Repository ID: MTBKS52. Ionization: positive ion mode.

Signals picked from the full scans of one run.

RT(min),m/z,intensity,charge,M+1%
15.15,101.069,4.8e1,-,-
15.15,541.542,2.8e1,-,-
15.15,635.636,2.1e1,-,-
15.15,519.457,1.8e1,-,-
15.15,113.511,1.8e1,-,-
15.15,185.984,1.2e1,-,-
15.15,467.450,9.1e0,-,-
15.15,562.521,6.2e1,-,-
15.15,512.514,5.7e1,-,-
15.15,526.524,4.7e1,-,-
15.15,138.978,4.0e1,-,-
15.15,572.497,3.4e1,-,-
15.15,525.509,3.3e1,-,-
15.15,466.422,2.6e1,-,-
15.15,117.956,2.5e1,-,-
15.15,571.607,1.0e1,-,-
15.16,115.966,5.5e1,-,-
15.16,142.989,4.4e1,-,-
15.16,610.606,4.2e1,-,-
15.16,539.527,4.0e1,-,-
15.16,600.540,2.7e1,1,63
15.16,110.016,2.7e1,-,-
15.16,619.586,2.3e1,-,-
15.16,103.957,1.6e1,-,-
15.17,508.472,5.6e1,1,51
15.17,566.554,5.3e1,-,-
15.17,546.496,4.9e1,1,54
15.17,596.599,4.1e1,-,-
15.17,648.628,3.9e1,-,-
15.17,565.547,3.2e1,-,-
15.17,652.647,3.1e1,-,-
15.17,143.067,2.5e1,-,-
15.17,633.607,2.2e1,-,-
15.17,313.905,1.7e1,-,-
15.18,157.083,6.2e1,-,-
15.18,608.601,5.6e1,-,-
15.18,658.600,3.3e1,-,-
15.18,579.563,3.2e1,-,-
15.18,595.592,2.8e1,-,-
15.18,114.012,2.8e1,-,-
15.18,688.658,2.3e1,-,-
15.18,500.499,2.3e1,-,-
15.18,101.964,1.9e1,-,-
15.18,490.433,1.9e1,-,-
15.19,634.620,4.9e1,-,-
15.19,544.477,2.7e1,-,-
15.19,605.593,2.6e1,-,-
15.19,712.658,1.6e1,-,-
15.20,482.462,4.3e1,-,-
15.20,470.464,2.9e1,-,-
15.20,154.966,1.6e1,-,-
15.20,464.427,1.0e1,-,-
15.20,101.506,5.0e1,-,-
15.20,284.907,2.4e1,-,-
15.20,675.636,2.1e1,-,-
15.20,659.605,1.6e1,-,-
15.20,722.662,1.4e1,-,-
15.21,616.573,4.6e1,-,-
15.21,581.570,3.5e1,-,-
15.21,113.962,2.1e1,-,-
15.21,598.623,1.8e1,-,-
15.22,582.575,5.0e1,-,-
15.22,515.347,4.4e1,-,-
15.22,518.466,3.6e1,-,-
15.22,607.593,2.9e1,-,-
15.23,115.962,4.9e1,-,-
15.23,644.605,4.8e1,-,-
15.23,577.538,3.2e1,-,-
15.23,100.957,2.9e1,-,-
15.23,666.670,2.5e1,-,-
15.23,504.452,2.5e1,-,-
15.23,143.063,2.4e1,-,-
15.23,244.882,2.1e1,-,-
15.23,485.494,2.1e1,-,-
15.24,650.646,5.0e1,-,-
15.24,558.501,3.2e1,-,-
15.24,591.555,3.2e1,-,-
15.24,575.523,3.1e1,-,-
15.24,652.666,2.3e1,-,-
15.24,256.900,1.9e1,-,-
15.24,183.958,1.7e1,-,-
15.24,456.442,1.6e1,-,-
15.24,442.443,1.3e1,-,-
15.25,646.625,4.9e1,-,-
15.25,165.991,4.7e1,-,-
15.25,532.475,4.5e1,-,-
15.25,101.007,3.8e1,-,-
15.25,688.657,2.5e1,-,-
15.25,113.513,1.2e1,-,-
15.25,109.517,1.0e1,-,-
15.25,778.514,1.0e1,-,-
15.26,144.978,6.5e1,-,-
15.26,100.010,6.4e1,-,-
15.26,622.623,5.0e1,-,-
15.26,551.523,4.1e1,-,-
15.26,614.546,3.4e1,-,-
15.26,555.563,3.2e1,-,-
15.26,658.618,3.2e1,-,-
15.26,523.498,3.1e1,-,-
15.26,146.981,3.0e1,-,-
